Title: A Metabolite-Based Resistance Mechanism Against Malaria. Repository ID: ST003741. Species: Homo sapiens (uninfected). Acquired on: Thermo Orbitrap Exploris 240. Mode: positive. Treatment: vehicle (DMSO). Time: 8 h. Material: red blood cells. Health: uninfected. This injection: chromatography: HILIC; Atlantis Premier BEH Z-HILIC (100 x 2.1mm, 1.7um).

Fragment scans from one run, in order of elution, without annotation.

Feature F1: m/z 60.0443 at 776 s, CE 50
42.0337[26]
43.0178[359]
60.0443[1000]

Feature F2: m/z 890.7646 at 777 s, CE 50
767.4328[877]
866.4966[1000]

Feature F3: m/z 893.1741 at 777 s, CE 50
100.3219[122]
110.0711[1000]
120.0805[237]
129.1022[304]

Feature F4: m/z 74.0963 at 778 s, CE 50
46.0651[111]
74.0964[1000]

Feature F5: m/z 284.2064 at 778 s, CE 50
62.7564[864]
94.7756[667]
97.3253[841]
110.6872[869]
127.2719[865]
129.4067[898]
228.4283[1000]

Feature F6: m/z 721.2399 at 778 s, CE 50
76.0648[893]
107.2286[778]
108.2335[919]
228.4277[898]
642.1136[1000]

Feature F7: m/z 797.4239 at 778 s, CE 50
767.4473[1000]

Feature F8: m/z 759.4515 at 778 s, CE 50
84.0810[782]
110.0713[1000]
119.8999[360]
120.0811[508]

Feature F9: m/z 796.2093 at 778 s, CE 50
129.7868[842]
130.6125[807]
131.8635[898]
382.0546[945]
392.7334[1000]

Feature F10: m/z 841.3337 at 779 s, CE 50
409.3724[941]
410.3134[1000]

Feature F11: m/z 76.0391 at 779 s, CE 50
40.8318[447]
44.2572[472]
47.1772[480]
58.6433[407]
76.0393[1000]

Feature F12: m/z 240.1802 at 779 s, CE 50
68.4535[991]
84.2796[945]
97.6806[975]
100.0361[900]
110.1940[1000]
116.0520[880]

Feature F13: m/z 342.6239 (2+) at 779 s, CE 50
106.8926[927]
107.0543[806]
254.2376[1000]
448.2310[877]

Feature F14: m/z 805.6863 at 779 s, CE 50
110.0713[1000]
120.0819[530]
134.6396[469]
228.4278[641]
266.5624[456]

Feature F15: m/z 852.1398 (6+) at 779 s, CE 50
893.7570[738]
1176.2252[816]
3650.1943[1000]

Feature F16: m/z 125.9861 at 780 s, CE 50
44.4088[335]
101.5690[346]
108.0443[1000]

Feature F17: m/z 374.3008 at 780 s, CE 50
72.7602[877]
156.0191[843]
180.4449[928]
220.3173[900]
291.0392[1000]

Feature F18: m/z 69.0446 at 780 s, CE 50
40.2155[136]
44.4244[142]
60.9450[127]
69.0447[1000]

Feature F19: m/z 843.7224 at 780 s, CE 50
838.8546[1000]

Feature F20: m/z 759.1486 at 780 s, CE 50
84.0809[799]
110.0715[1000]
125.1025[537]
397.6839[512]

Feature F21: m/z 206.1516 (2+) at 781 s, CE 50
57.6108[217]
84.0808[276]
94.8534[205]
148.6360[212]
199.1881[219]
206.1530[1000]
259.4913[202]
304.7343[227]
330.8796[254]

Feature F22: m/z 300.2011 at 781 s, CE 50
61.5725[819]
80.3839[673]
110.8075[681]
144.0260[764]
220.5179[625]
228.4258[1000]

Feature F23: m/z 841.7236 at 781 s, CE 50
524.2559[1000]

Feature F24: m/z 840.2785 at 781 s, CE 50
101.7543[480]
110.0715[1000]
115.5645[427]
129.4115[382]
171.4839[487]
227.5273[412]
228.6764[400]
378.7977[458]
431.5647[454]
494.8240[487]

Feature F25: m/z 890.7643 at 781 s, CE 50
679.3746[1000]

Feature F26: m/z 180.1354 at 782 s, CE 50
61.0589[734]
73.0753[1000]
74.0787[521]
169.9537[417]

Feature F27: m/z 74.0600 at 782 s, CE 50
46.0651[1000]
74.0603[64]

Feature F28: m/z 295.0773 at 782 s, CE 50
51.1211[802]
93.6105[896]
156.9678[865]
162.5795[1000]
187.4299[792]
207.7950[804]

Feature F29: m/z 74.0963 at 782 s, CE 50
46.0651[106]
74.0964[1000]

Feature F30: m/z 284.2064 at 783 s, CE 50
69.0379[786]
83.6427[804]
121.0359[954]
160.0360[1000]

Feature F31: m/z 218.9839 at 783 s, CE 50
50.6363[730]
68.5222[965]
78.5003[752]
105.3360[784]
117.7992[939]
136.9310[1000]
154.9422[939]

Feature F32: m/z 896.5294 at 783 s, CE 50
110.0714[1000]
120.0812[347]
129.1015[260]
131.9653[111]
230.9810[117]
325.3450[130]
480.7083[117]

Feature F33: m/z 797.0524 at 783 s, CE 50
419.8587[896]
793.9879[1000]

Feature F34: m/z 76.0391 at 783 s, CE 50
58.6737[538]
62.7141[522]
76.0393[1000]

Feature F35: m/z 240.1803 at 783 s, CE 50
53.8480[822]
54.4620[853]
63.9033[822]
82.4826[963]
86.2238[854]
95.1616[901]
171.2513[865]
209.6802[1000]

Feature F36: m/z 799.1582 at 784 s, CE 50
84.0806[380]
86.0968[527]
93.0442[310]
102.8745[299]
110.0712[1000]
150.0253[312]
241.9107[320]
466.6740[344]
548.0846[348]
644.8725[357]

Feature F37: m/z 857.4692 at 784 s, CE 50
110.0711[958]
129.1020[1000]
130.9835[800]
280.0847[899]
307.9667[757]
392.8867[800]
439.9763[735]

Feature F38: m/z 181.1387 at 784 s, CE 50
61.0589[376]
74.0785[1000]
76.0942[42]
121.0873[228]
135.1143[108]
164.1123[67]
181.1390[282]

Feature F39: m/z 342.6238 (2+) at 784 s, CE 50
94.7900[322]
126.0243[1000]
231.1332[532]

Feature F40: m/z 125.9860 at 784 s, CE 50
40.0599[231]
108.0442[1000]
115.9875[267]

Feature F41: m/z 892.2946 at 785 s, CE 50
110.0713[1000]
312.7641[191]

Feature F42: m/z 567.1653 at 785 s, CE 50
63.1047[957]
107.3077[1000]
197.6795[908]
215.9221[882]

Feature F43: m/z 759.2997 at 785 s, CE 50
83.0717[809]
84.0805[1000]
85.5281[897]
104.7184[822]
113.5775[696]
162.3162[756]
210.9315[895]
215.4274[681]

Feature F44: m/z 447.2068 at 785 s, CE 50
65.0083[487]
158.4246[511]
175.1191[1000]
369.6486[509]

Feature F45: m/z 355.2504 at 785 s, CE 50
54.2433[781]
97.9636[768]
181.1407[1000]
200.2983[786]
228.4298[829]

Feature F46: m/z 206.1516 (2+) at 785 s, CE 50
58.0651[232]
84.0808[419]
87.8164[221]
118.2759[184]
206.1519[1000]
228.4214[269]

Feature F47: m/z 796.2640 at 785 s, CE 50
106.3782[921]
156.2023[1000]
281.3755[857]
379.5324[916]
488.2221[890]

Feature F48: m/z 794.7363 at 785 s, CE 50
129.0285[1000]
202.5760[920]
505.9137[833]

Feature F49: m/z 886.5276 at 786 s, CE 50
108.1964[852]
133.3733[744]
148.7931[897]
215.6167[852]
248.9971[903]
743.6006[1000]

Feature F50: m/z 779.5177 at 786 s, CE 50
570.5126[1000]

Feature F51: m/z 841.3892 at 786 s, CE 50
907.3479[1000]
1031.9263[1000]
2084.5823[963]
3289.6921[903]

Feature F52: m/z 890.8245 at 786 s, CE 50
551.2665[892]
667.3309[887]
743.9123[930]
808.4385[1000]

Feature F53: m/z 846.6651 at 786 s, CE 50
110.0712[1000]
120.0807[194]
129.1026[336]
516.9913[166]

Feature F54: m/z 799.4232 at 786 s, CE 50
84.0806[561]
85.9662[250]
86.0962[618]
86.9223[270]
88.0807[278]
110.0714[1000]
327.6905[311]
493.5709[292]
780.3613[275]

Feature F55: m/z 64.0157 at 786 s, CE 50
42.7192[949]
46.5389[1000]
52.3806[953]
55.3646[923]
56.5645[981]

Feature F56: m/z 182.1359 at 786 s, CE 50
46.9832[291]
62.0564[288]
74.0785[880]
102.9270[273]
139.1229[1000]

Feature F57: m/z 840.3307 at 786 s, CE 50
99.2068[384]
110.0714[1000]
173.9272[473]
184.3019[471]

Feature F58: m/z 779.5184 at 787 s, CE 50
587.9769[1000]

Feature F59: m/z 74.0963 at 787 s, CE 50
46.0651[109]
74.0964[1000]

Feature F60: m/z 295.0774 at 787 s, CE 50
61.7963[935]
62.4910[997]
62.6356[975]
115.2659[1000]
